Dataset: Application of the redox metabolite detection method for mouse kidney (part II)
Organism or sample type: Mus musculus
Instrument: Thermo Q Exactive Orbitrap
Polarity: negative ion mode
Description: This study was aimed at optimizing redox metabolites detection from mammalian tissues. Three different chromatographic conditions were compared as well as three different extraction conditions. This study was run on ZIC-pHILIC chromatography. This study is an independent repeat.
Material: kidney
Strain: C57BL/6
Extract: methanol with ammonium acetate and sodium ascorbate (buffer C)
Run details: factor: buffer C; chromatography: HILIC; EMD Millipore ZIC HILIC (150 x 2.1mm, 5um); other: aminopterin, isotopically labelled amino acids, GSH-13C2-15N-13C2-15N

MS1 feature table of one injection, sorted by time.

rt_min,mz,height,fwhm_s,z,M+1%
3.24,382.551,7.9e4,33,2,35
3.27,327.072,1.7e5,18,1,15
3.27,74.025,1.4e5,22,-,-
3.27,148.024,1.1e5,18,-,-
3.29,131.035,5.7e5,18,-,-
3.29,188.002,2.8e5,15,-,-
3.29,174.023,1.1e5,21,-,-
3.29,213.514,9.3e4,19,-,-
3.29,125.900,8.0e4,15,-,-
3.32,199.997,4.8e5,19,-,-
3.32,174.077,2.7e5,18,-,-
3.32,231.135,1.4e5,26,-,-
3.32,255.070,7.5e4,15,-,-
3.32,202.051,7.3e4,13,-,-
3.34,145.070,3.7e5,18,-,-
3.34,124.991,3.4e5,15,-,-
3.34,213.012,3.2e5,21,-,-
3.34,412.081,1.4e5,22,1,16
3.36,254.067,5.0e5,16,-,-
3.36,210.008,1.2e5,16,-,-
3.36,294.047,1.0e5,15,-,-
3.36,200.498,9.7e4,12,-,-
3.36,261.088,8.7e4,15,-,-
3.36,202.018,7.6e4,16,-,-
3.36,239.997,7.5e4,15,-,-
3.39,151.051,6.2e5,15,1,10
3.39,248.079,4.5e5,15,1,12
3.39,405.197,3.6e5,20,1,17
3.39,321.156,3.0e5,22,1,17
3.39,186.077,2.9e5,19,-,-
3.39,139.077,8.2e4,24,-,-
3.39,97.030,8.1e4,28,-,-
3.41,522.219,7.3e4,19,1,16
3.43,231.077,5.0e5,16,-,-
3.44,142.051,6.7e5,9,-,-
3.44,268.046,3.3e5,17,-,-
3.44,201.077,7.6e4,21,-,-
3.46,173.009,6.6e5,58,-,-
3.46,145.014,4.8e5,67,-,-
3.46,205.035,3.0e5,36,-,-
3.46,72.970,1.7e5,180,-,-
3.46,88.988,1.3e5,24,-,-
3.46,240.034,1.2e5,12,-,-
3.46,203.020,8.7e4,19,-,-
3.49,117.019,7.5e5,10,-,-
3.49,113.036,4.5e5,13,-,-
3.49,96.977,3.2e5,6,-,-
3.49,80.965,1.9e5,176,-,-
3.49,193.062,1.5e5,16,-,-
3.49,251.104,9.5e4,31,-,-
3.51,168.030,3.3e5,19,-,-
3.51,138.056,2.4e5,18,-,-
3.51,159.103,2.2e5,30,-,-
3.51,426.106,1.9e5,21,-,-
3.51,233.013,1.0e5,21,-,-
3.54,161.009,6.2e5,15,-,-
3.54,135.030,4.0e5,18,-,-
3.54,193.035,3.6e5,25,-,-
3.54,114.936,2.1e5,40,-,-
3.54,180.034,1.5e5,15,-,-
3.54,336.138,1.2e5,26,-,-
3.54,229.035,1.1e5,15,-,-
3.56,225.150,2.6e5,27,-,-
3.56,137.036,4.4e5,15,-,-
3.56,147.066,1.5e5,22,-,-
3.56,191.083,1.5e5,19,-,-
3.56,283.082,1.4e5,16,-,-
3.56,125.900,9.3e4,10,-,-
3.56,239.017,9.2e4,13,-,-
3.56,194.046,8.9e4,15,-,-
3.59,161.082,3.1e5,19,-,-
3.59,177.023,8.5e4,15,-,-
3.61,335.135,7.7e5,28,-,-
3.61,192.034,2.7e5,22,-,-
3.61,133.992,2.3e5,16,-,-
3.61,107.934,1.6e5,124,-,-
3.61,133.014,1.5e5,33,-,-
3.61,145.025,1.3e5,15,-,-
3.61,372.214,7.8e4,19,1,9
3.64,111.009,5.5e5,34,-,-
3.64,145.051,4.8e5,18,1,7
3.64,129.030,9.1e4,16,-,-
3.66,172.958,3.5e5,107,-,-
3.66,411.124,2.5e5,24,1,18
3.66,158.119,1.2e5,18,-,-
3.66,182.989,7.9e4,73,-,-
3.66,169.087,7.9e4,80,-,-
3.69,204.913,1.7e5,99,-,-
3.69,132.929,1.3e5,89,-,-
3.69,158.028,1.2e5,21,-,-
3.69,185.009,1.2e5,19,-,-
3.69,128.018,9.6e4,12,-,-
3.69,222.044,9.4e4,18,-,-
3.69,173.082,8.4e4,59,-,-
3.69,244.906,7.5e4,43,-,-
3.71,220.065,5.1e5,19,-,-
3.71,304.097,4.3e5,21,1,11
3.71,229.119,2.6e5,19,-,-
3.71,290.063,1.6e5,15,1,15
3.71,279.996,1.3e5,15,-,-
